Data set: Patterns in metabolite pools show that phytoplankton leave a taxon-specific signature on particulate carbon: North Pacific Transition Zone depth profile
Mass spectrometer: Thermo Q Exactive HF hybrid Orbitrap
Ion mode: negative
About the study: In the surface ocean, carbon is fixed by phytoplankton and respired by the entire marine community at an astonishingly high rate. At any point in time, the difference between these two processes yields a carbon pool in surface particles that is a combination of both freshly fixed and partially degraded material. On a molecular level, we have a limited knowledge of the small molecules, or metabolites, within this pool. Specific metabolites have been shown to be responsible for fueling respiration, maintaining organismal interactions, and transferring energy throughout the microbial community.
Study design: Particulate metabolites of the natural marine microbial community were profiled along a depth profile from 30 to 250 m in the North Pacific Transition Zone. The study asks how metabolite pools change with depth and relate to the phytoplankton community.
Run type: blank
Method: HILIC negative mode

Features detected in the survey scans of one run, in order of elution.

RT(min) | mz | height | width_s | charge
12.96 | 123.055 | 9.6e4 | 6 | -
12.97 | 145.051 | 2.6e5 | 11 | -
12.97 | 148.051 | 2.3e5 | 8 | -
12.97 | 60.974 | 2.1e5 | 46 | -
12.97 | 157.051 | 1.1e5 | 11 | -
12.99 | 92.927 | 1.2e5 | 6 | -
13.02 | 131.036 | 2.1e5 | 8 | -
13.02 | 120.056 | 1.6e5 | 9 | -
13.02 | 134.035 | 1.5e5 | 19 | -
13.02 | 262.908 | 1.3e5 | 9 | -
13.03 | 135.029 | 8.6e4 | 6 | -
13.05 | 61.017 | 3.4e5 | 8 | -
13.05 | 126.935 | 8.6e4 | 9 | -
13.06 | 61.027 | 3.2e5 | 8 | -
13.06 | 207.051 | 1.9e5 | 8 | -
13.08 | 86.024 | 1.2e5 | 6 | -
13.08 | 248.054 | 9.8e4 | 11 | -
13.08 | 213.073 | 8.2e4 | 11 | -
13.10 | 60.980 | 2.6e5 | 13 | -
13.10 | 168.050 | 1.1e5 | 8 | -
13.11 | 77.054 | 4.3e5 | 8 | -
13.11 | 147.029 | 3.7e5 | 8 | -
13.11 | 120.037 | 1.4e5 | 8 | -
13.13 | 323.029 | 3.1e5 | 9 | -
13.13 | 102.027 | 1.6e5 | 5 | -
13.13 | 262.908 | 9.4e4 | 5 | -
13.14 | 61.998 | 1.9e5 | 6 | -
13.17 | 421.076 | 1.2e5 | 12 | -
13.19 | 98.973 | 1.7e5 | 13 | -
13.19 | 350.868 | 1.2e5 | 9 | -
13.19 | 199.170 | 8.7e4 | 9 | -
13.21 | 64.000 | 1.2e5 | 10 | -
13.21 | 232.990 | 1.2e5 | 5 | -
13.24 | 60.957 | 2.8e5 | 11 | -
13.24 | 192.998 | 2.1e5 | 7 | -
13.24 | 170.009 | 1.5e5 | 5 | -
13.24 | 167.997 | 1.3e5 | 7 | -
13.30 | 61.002 | 3.2e5 | 6 | -
13.30 | 227.546 | 2.1e5 | 6 | -
13.32 | 101.023 | 4.2e5 | 79 | -
13.32 | 148.051 | 1.9e5 | 20 | -
13.32 | 134.035 | 1.5e5 | 15 | -
13.32 | 72.992 | 1.1e5 | 10 | -
13.35 | 205.035 | 3.3e5 | 8 | -
13.35 | 215.033 | 2.8e5 | 9 | -
13.36 | 145.014 | 4.3e5 | 9 | -
13.36 | 163.062 | 2.4e5 | 9 | -
13.36 | 61.009 | 1.8e5 | 28 | -
13.36 | 111.055 | 1.8e5 | 8 | -
13.36 | 140.919 | 1.7e5 | 72 | -
13.38 | 61.998 | 2.3e5 | 4 | -
13.38 | 333.060 | 2.1e5 | 8 | -
13.41 | 87.044 | 3.0e5 | 227 | -
13.41 | 60.975 | 1.6e5 | 8 | -
13.42 | 180.813 | 1.3e5 | 6 | -
13.44 | 123.055 | 1.8e5 | 8 | -
13.44 | 120.056 | 1.7e5 | 15 | -
13.44 | 150.067 | 1.3e5 | 6 | -
13.44 | 122.035 | 1.2e5 | 15 | -
13.47 | 167.057 | 1.4e5 | 83 | -
13.47 | 86.024 | 1.2e5 | 17 | -
13.49 | 88.003 | 1.2e5 | 17 | -
13.50 | 87.008 | 2.2e5 | 85 | -
13.50 | 171.138 | 1.6e5 | 128 | -
13.50 | 98.973 | 1.4e5 | 40 | -
13.52 | 61.027 | 3.9e5 | 27 | -
13.53 | 61.009 | 1.6e5 | 31 | -
13.53 | 138.019 | 9.9e4 | 12 | -
13.55 | 224.013 | 1.3e5 | 8 | -
13.56 | 168.050 | 1.3e5 | 13 | -
13.56 | 213.073 | 1.3e5 | 16 | -
13.58 | 127.896 | 3.3e5 | 136 | -
13.58 | 60.979 | 2.2e5 | 22 | -
13.58 | 256.237 | 1.1e5 | 7 | -
13.61 | 60.967 | 3.0e5 | 8 | -
13.61 | 227.546 | 2.3e5 | 24 | -
13.64 | 262.908 | 1.4e5 | 22 | -
13.64 | 105.935 | 1.2e5 | 17 | -
13.65 | 223.798 | 3.6e5 | 179 | -
13.67 | 145.051 | 3.3e5 | 9 | -
13.67 | 148.051 | 2.2e5 | 9 | -
13.67 | 171.067 | 1.6e5 | 19 | -
13.69 | 213.073 | 9.3e4 | 10 | -
13.72 | 116.934 | 4.8e5 | 86 | -
13.72 | 163.024 | 1.2e5 | 8 | -
13.73 | 256.891 | 1.2e5 | 6 | -
13.75 | 143.071 | 1.5e5 | 43 | -
13.78 | 105.935 | 2.6e5 | 5 | -
13.78 | 60.974 | 2.3e5 | 36 | -
13.78 | 350.868 | 1.7e5 | 40 | -
13.79 | 237.125 | 1.0e5 | 10 | -
13.82 | 88.003 | 1.7e5 | 47 | -
13.82 | 170.996 | 9.5e4 | 9 | -
13.84 | 89.023 | 2.8e5 | 15 | -
13.84 | 145.013 | 2.7e5 | 8 | -
13.85 | 86.024 | 1.5e5 | 14 | -
13.87 | 61.009 | 2.2e5 | 20 | -
13.87 | 60.974 | 2.1e5 | 21 | -
13.87 | 168.050 | 1.3e5 | 15 | -
13.87 | 199.170 | 8.7e4 | 11 | -
13.89 | 61.027 | 3.9e5 | 83 | -
13.89 | 68.013 | 2.9e5 | 10 | -
13.89 | 82.029 | 2.6e5 | 13 | -
13.89 | 81.045 | 1.9e5 | 18 | -
13.89 | 82.040 | 1.6e5 | 18 | -
13.92 | 135.944 | 2.0e5 | 33 | -
13.93 | 145.051 | 2.7e5 | 15 | -
13.93 | 120.056 | 1.4e5 | 4 | -
13.93 | 105.045 | 1.4e5 | 15 | -
13.93 | 150.067 | 1.2e5 | 24 | -
13.93 | 107.024 | 8.8e4 | 9 | -
13.95 | 117.018 | 1.8e5 | 25 | -
13.96 | 214.833 | 4.6e5 | 85 | -
13.96 | 212.835 | 4.3e5 | 58 | -
13.96 | 227.543 | 2.4e5 | 32 | -
13.96 | 60.980 | 2.0e5 | 6 | -
13.96 | 157.015 | 1.4e5 | 29 | -
13.98 | 123.055 | 1.5e5 | 14 | -
13.98 | 85.028 | 1.1e5 | 8 | -
13.99 | 178.815 | 1.2e5 | 30 | -
14.01 | 97.972 | 1.8e5 | 25 | -
14.01 | 122.967 | 1.2e5 | 5 | -
14.02 | 93.034 | 2.9e5 | 134 | -
14.04 | 61.009 | 2.4e5 | 31 | -
14.04 | 241.012 | 2.1e5 | 8 | -
14.04 | 137.940 | 1.0e5 | 10 | -
14.05 | 61.002 | 4.4e5 | 6 | -
14.10 | 98.024 | 1.5e5 | 19 | -
14.10 | 80.011 | 1.5e5 | 63 | -
14.10 | 171.138 | 1.5e5 | 22 | -
14.12 | 60.957 | 3.8e5 | 16 | -
14.12 | 206.047 | 1.9e5 | 92 | -
14.12 | 166.957 | 1.9e5 | 49 | -
14.15 | 196.935 | 9.4e4 | 7 | -
14.16 | 156.942 | 4.0e5 | 74 | -
14.16 | 82.029 | 2.3e5 | 8 | -
14.16 | 60.978 | 2.0e5 | 13 | -
14.16 | 61.004 | 2.0e5 | 6 | -
14.16 | 86.024 | 1.3e5 | 7 | -
14.16 | 124.051 | 1.1e5 | 19 | -
14.18 | 132.056 | 4.6e5 | 7 | -
14.18 | 131.036 | 1.7e5 | 9 | -
14.18 | 120.056 | 1.7e5 | 7 | -
14.18 | 121.051 | 1.6e5 | 8 | -
14.18 | 123.055 | 1.4e5 | 13 | -
14.18 | 107.024 | 1.0e5 | 6 | -
14.18 | 186.078 | 9.7e4 | 9 | -
14.18 | 130.040 | 9.6e4 | 8 | -
14.19 | 101.035 | 1.8e5 | 79 | -
14.19 | 122.967 | 1.7e5 | 7 | -
14.19 | 237.125 | 1.2e5 | 18 | -
14.21 | 61.036 | 3.7e5 | 49 | -
14.24 | 162.960 | 3.2e5 | 65 | -
14.24 | 167.057 | 1.2e5 | 12 | -
14.24 | 138.019 | 1.2e5 | 19 | -
14.25 | 272.019 | 7.6e4 | 6 | -
14.27 | 61.017 | 4.1e5 | 16 | -
14.27 | 137.940 | 1.2e5 | 11 | -
14.30 | 61.010 | 2.0e5 | 18 | -
14.32 | 127.896 | 3.2e5 | 16 | -
14.33 | 100.985 | 4.3e5 | 81 | -
14.33 | 120.056 | 2.3e5 | 6 | -
14.33 | 61.005 | 1.9e5 | 20 | -
14.33 | 328.880 | 1.7e5 | 14 | -
14.33 | 98.024 | 1.6e5 | 14 | -
14.35 | 91.029 | 4.8e5 | 5 | -
14.35 | 145.051 | 4.2e5 | 9 | -
14.35 | 92.024 | 3.6e5 | 14 | -
14.35 | 262.908 | 2.7e5 | 26 | -
14.35 | 134.035 | 2.3e5 | 5 | -
14.35 | 82.040 | 2.3e5 | 8 | -
14.35 | 216.830 | 2.2e5 | 37 | -
14.35 | 86.024 | 2.0e5 | 17 | -
14.35 | 110.035 | 1.9e5 | 12 | -
14.35 | 81.045 | 1.6e5 | 15 | -
14.35 | 159.067 | 1.4e5 | 13 | -
14.35 | 389.019 | 1.3e5 | 13 | -
14.36 | 222.915 | 2.9e5 | 66 | -
14.36 | 206.047 | 1.5e5 | 19 | -
14.38 | 228.932 | 1.9e5 | 27 | -
14.41 | 188.939 | 1.7e5 | 70 | -
14.41 | 116.928 | 8.6e4 | 13 | -
14.44 | 256.891 | 1.1e5 | 13 | -
14.46 | 117.018 | 1.7e5 | 20 | -
14.46 | 107.933 | 1.4e5 | 14 | -
14.53 | 136.051 | 1.9e5 | 8 | -
14.53 | 82.029 | 1.9e5 | 8 | -
14.53 | 81.045 | 1.5e5 | 6 | -
14.53 | 61.037 | 1.5e5 | 5 | -
14.53 | 158.008 | 1.2e5 | 4 | -
14.59 | 152.917 | 3.3e5 | 6 | -
14.64 | 60.957 | 4.1e5 | 35 | -
14.65 | 507.853 | 2.9e5 | 6 | -
14.67 | 194.228 | 2.8e5 | 6 | -
14.69 | 198.927 | 4.4e5 | 25 | -
14.69 | 735.846 | 4.3e5 | 14 | -
14.69 | 178.912 | 4.0e5 | 14 | -
14.76 | 195.629 | 2.3e5 | 11 | -
14.78 | 97.047 | 3.2e5 | 16 | -
14.78 | 61.008 | 2.4e5 | 15 | -
14.83 | 283.265 | 3.3e5 | 91 | -
14.84 | 61.027 | 2.4e5 | 7 | -
14.86 | 127.896 | 3.5e5 | 24 | -
14.87 | 194.228 | 1.9e5 | 7 | -
14.89 | 308.049 | 3.6e5 | 16 | -
14.89 | 218.905 | 1.8e5 | 7 | -
14.90 | 339.905 | 4.7e5 | 126 | -
14.90 | 406.016 | 2.6e5 | 19 | -
14.92 | 60.974 | 2.1e5 | 5 | -
14.92 | 61.037 | 1.7e5 | 8 | -
14.95 | 96.889 | 2.7e5 | 14 | -
14.97 | 128.034 | 2.4e5 | 18 | -
14.97 | 97.965 | 2.4e5 | 8 | -
15.00 | 97.030 | 2.5e5 | 10 | -
15.03 | 81.952 | 1.7e5 | 11 | -
15.06 | 61.017 | 4.8e5 | 16 | -
15.08 | 88.003 | 1.9e5 | 50 | -
15.09 | 61.004 | 1.9e5 | 6 | -
15.11 | 80.916 | 2.7e5 | 26 | -
15.12 | 61.027 | 3.8e5 | 19 | -
15.12 | 223.798 | 1.4e5 | 22 | -
15.14 | 216.830 | 1.8e5 | 62 | -
15.15 | 129.091 | 2.2e5 | 50 | -
15.20 | 96.909 | 1.7e5 | 20 | -
15.20 | 232.874 | 1.4e5 | 7 | -
15.22 | 152.917 | 3.4e5 | 33 | -
15.23 | 129.055 | 1.8e5 | 31 | -
15.25 | 60.974 | 2.2e5 | 27 | -
15.25 | 61.009 | 2.0e5 | 16 | -
15.27 | 61.004 | 3.4e5 | 15 | -
15.31 | 139.006 | 1.9e5 | 46 | -
15.31 | 171.139 | 1.7e5 | 13 | -
15.33 | 214.833 | 3.7e5 | 75 | -
15.35 | 74.024 | 1.1e5 | 9 | -
15.36 | 117.018 | 1.3e5 | 22 | -
15.38 | 205.832 | 1.6e5 | 30 | -
15.39 | 346.872 | 4.0e5 | 42 | -
15.41 | 212.835 | 3.9e5 | 60 | -
15.41 | 61.009 | 1.9e5 | 23 | -
15.43 | 91.029 | 3.4e5 | 11 | -
15.43 | 145.051 | 2.6e5 | 4 | -
15.43 | 105.045 | 1.9e5 | 8 | -
15.43 | 412.845 | 1.7e5 | 38 | -
15.43 | 82.040 | 1.1e5 | 10 | -
15.44 | 82.029 | 2.1e5 | 6 | -
15.44 | 81.045 | 1.4e5 | 10 | -
15.44 | 95.024 | 9.5e4 | 8 | -
15.46 | 348.870 | 3.1e5 | 33 | -
15.47 | 61.027 | 3.5e5 | 33 | -
15.49 | 98.024 | 1.3e5 | 25 | -
15.50 | 249.977 | 2.1e5 | 7 | -
15.50 | 157.015 | 1.3e5 | 9 | -
15.52 | 227.547 | 1.9e5 | 21 | -
15.57 | 132.867 | 1.5e5 | 23 | -
15.60 | 60.957 | 3.9e5 | 23 | -
15.61 | 78.918 | 1.7e5 | 4 | -
15.61 | 450.792 | 1.3e5 | 9 | -
15.61 | 85.028 | 1.3e5 | 19 | -
15.63 | 61.005 | 2.7e5 | 14 | -
15.64 | 434.827 | 2.0e5 | 43 | -
15.66 | 117.018 | 1.1e5 | 12 | -
15.69 | 205.867 | 1.2e5 | 11 | -
15.71 | 101.035 | 2.1e5 | 86 | -
15.71 | 128.034 | 1.3e5 | 17 | -
15.72 | 227.546 | 2.0e5 | 7 | -
15.72 | 223.798 | 1.4e5 | 19 | -
15.74 | 61.017 | 3.9e5 | 9 | -
15.74 | 194.868 | 1.5e5 | 12 | -
15.77 | 61.009 | 2.1e5 | 16 | -
15.77 | 107.024 | 2.0e5 | 11 | -
15.77 | 95.024 | 1.4e5 | 6 | -
15.78 | 134.035 | 2.6e5 | 10 | -
15.78 | 131.035 | 2.5e5 | 10 | -
15.78 | 130.040 | 1.7e5 | 12 | -
15.78 | 81.045 | 1.6e5 | 29 | -
15.80 | 125.899 | 4.2e5 | 50 | -
15.80 | 120.056 | 3.0e5 | 20 | -
15.82 | 61.036 | 3.5e5 | 51 | -
15.82 | 60.974 | 2.3e5 | 49 | -
15.83 | 86.024 | 2.4e5 | 37 | -
15.85 | 78.918 | 1.5e5 | 19 | -
15.86 | 226.054 | 1.1e5 | 8 | -
15.88 | 148.051 | 2.7e5 | 22 | -
15.88 | 450.792 | 1.9e5 | 52 | -
15.88 | 406.016 | 1.1e5 | 10 | -
15.88 | 85.028 | 1.0e5 | 9 | -
15.89 | 65.013 | 4.2e5 | 5 | -
15.89 | 82.029 | 4.1e5 | 14 | -
15.89 | 92.024 | 3.9e5 | 17 | -
15.89 | 91.029 | 3.6e5 | 15 | -
15.89 | 136.051 | 3.5e5 | 14 | -
15.89 | 124.051 | 2.4e5 | 8 | -
15.89 | 95.024 | 1.9e5 | 9 | -
15.89 | 82.040 | 1.7e5 | 15 | -
15.89 | 121.051 | 1.7e5 | 20 | -
15.89 | 107.043 | 1.7e5 | 21 | -
15.89 | 138.066 | 1.1e5 | 12 | -
15.91 | 171.067 | 1.8e5 | 10 | -
15.91 | 171.139 | 1.4e5 | 39 | -
15.93 | 89.023 | 2.2e5 | 11 | -
15.94 | 98.024 | 1.7e5 | 14 | -
15.94 | 158.008 | 1.1e5 | 14 | -
15.99 | 103.998 | 1.4e5 | 34 | -
16.00 | 319.829 | 1.9e5 | 19 | -
16.00 | 196.867 | 1.6e5 | 36 | -
16.00 | 164.895 | 1.2e5 | 20 | -
16.02 | 60.957 | 2.6e5 | 12 | -
16.02 | 318.827 | 2.4e5 | 15 | -
16.02 | 316.828 | 1.4e5 | 7 | -
16.02 | 179.882 | 1.4e5 | 17 | -
16.03 | 320.828 | 3.0e5 | 20 | -
16.03 | 160.892 | 2.1e5 | 21 | -
16.03 | 156.894 | 1.7e5 | 19 | -
16.03 | 139.006 | 1.5e5 | 58 | -
16.05 | 317.829 | 2.5e5 | 14 | -
16.05 | 159.893 | 2.3e5 | 13 | -
16.05 | 161.893 | 1.4e5 | 11 | -
16.05 | 205.832 | 8.6e4 | 7 | -
16.07 | 162.893 | 3.5e5 | 18 | -
16.07 | 61.010 | 1.9e5 | 17 | -
16.07 | 322.830 | 1.8e5 | 9 | -
16.08 | 314.830 | 2.5e5 | 21 | -
16.08 | 117.018 | 1.6e5 | 25 | -
16.08 | 128.034 | 9.5e4 | 10 | -
16.10 | 61.027 | 3.5e5 | 8 | -
16.10 | 61.018 | 2.1e5 | 8 | -
16.11 | 218.905 | 2.0e5 | 32 | -
16.11 | 157.015 | 1.4e5 | 17 | -
16.11 | 158.892 | 1.3e5 | 9 | -
16.13 | 316.828 | 1.5e5 | 13 | -
16.13 | 238.870 | 1.0e5 | 7 | -
16.17 | 61.027 | 3.7e5 | 28 | -
16.17 | 148.051 | 2.7e5 | 16 | -
16.17 | 120.056 | 2.6e5 | 4 | -
16.17 | 134.035 | 2.1e5 | 16 | -
16.17 | 123.055 | 1.9e5 | 8 | -
16.17 | 171.139 | 1.5e5 | 33 | -
16.17 | 237.871 | 1.3e5 | 15 | -
16.17 | 124.051 | 1.3e5 | 17 | -
16.21 | 259.840 | 2.5e5 | 22 | -
16.21 | 196.867 | 1.6e5 | 33 | -
16.22 | 456.809 | 2.1e5 | 56 | -
16.25 | 85.028 | 9.8e4 | 8 | -
16.27 | 196.885 | 3.0e5 | 47 | -
16.27 | 227.539 | 1.5e5 | 4 | -
16.30 | 240.871 | 1.6e5 | 26 | -
16.30 | 194.868 | 1.4e5 | 36 | -
16.31 | 352.824 | 1.9e5 | 45 | -
16.31 | 234.872 | 1.1e5 | 10 | -
16.31 | 179.882 | 1.1e5 | 7 | -
16.33 | 129.055 | 2.1e5 | 36 | -
16.36 | 117.928 | 1.4e5 | 24 | -
16.36 | 103.998 | 9.6e4 | 7 | -
16.38 | 60.957 | 3.1e5 | 7 | -
16.39 | 226.054 | 1.0e5 | 8 | -
16.41 | 213.073 | 1.5e5 | 50 | -
16.41 | 150.067 | 1.4e5 | 8 | -
16.42 | 61.003 | 2.9e5 | 9 | -
16.42 | 131.035 | 2.3e5 | 24 | -
16.42 | 227.546 | 2.1e5 | 8 | -
16.42 | 121.051 | 1.6e5 | 8 | -
16.42 | 134.035 | 1.3e5 | 5 | -
16.42 | 157.015 | 1.2e5 | 11 | -
16.44 | 238.892 | 2.8e5 | 42 | -
16.45 | 78.918 | 1.6e5 | 32 | -
16.45 | 139.974 | 1.4e5 | 11 | -
16.47 | 133.013 | 3.3e5 | 9 | -
16.47 | 136.051 | 2.4e5 | 23 | -
16.47 | 163.062 | 1.7e5 | 8 | -
16.47 | 151.039 | 8.1e4 | 10 | -
16.49 | 60.974 | 2.5e5 | 36 | -
16.49 | 232.875 | 2.0e5 | 57 | -
16.49 | 143.071 | 9.6e4 | 21 | -
16.50 | 138.019 | 1.3e5 | 48 | -
16.52 | 249.026 | 3.8e5 | 9 | -
16.55 | 148.051 | 2.3e5 | 25 | -
16.56 | 61.010 | 2.2e5 | 17 | -
16.56 | 143.915 | 1.8e5 | 56 | -
16.58 | 99.925 | 2.7e5 | 34 | -
16.61 | 125.899 | 3.0e5 | 22 | -
16.61 | 60.975 | 2.3e5 | 6 | -
16.61 | 157.015 | 1.3e5 | 14 | -
16.63 | 61.009 | 2.3e5 | 73 | -
16.64 | 81.045 | 1.7e5 | 7 | -
16.64 | 82.040 | 1.5e5 | 14 | -
16.64 | 358.842 | 1.3e5 | 25 | -
16.64 | 240.871 | 1.2e5 | 13 | -
16.64 | 226.054 | 1.2e5 | 6 | -
16.66 | 91.029 | 4.6e5 | 8 | -
16.66 | 115.039 | 2.9e5 | 164 | -
16.66 | 122.035 | 1.9e5 | 6 | -
16.66 | 121.051 | 1.8e5 | 6 | -
16.66 | 86.024 | 1.7e5 | 13 | -
16.67 | 374.806 | 1.0e5 | 7 | -
16.70 | 82.029 | 2.2e5 | 12 | -
16.70 | 61.005 | 1.9e5 | 27 | -
16.72 | 61.017 | 3.2e5 | 30 | -
16.72 | 98.024 | 1.7e5 | 57 | -
16.72 | 107.043 | 1.5e5 | 10 | -
16.72 | 95.024 | 1.4e5 | 5 | -
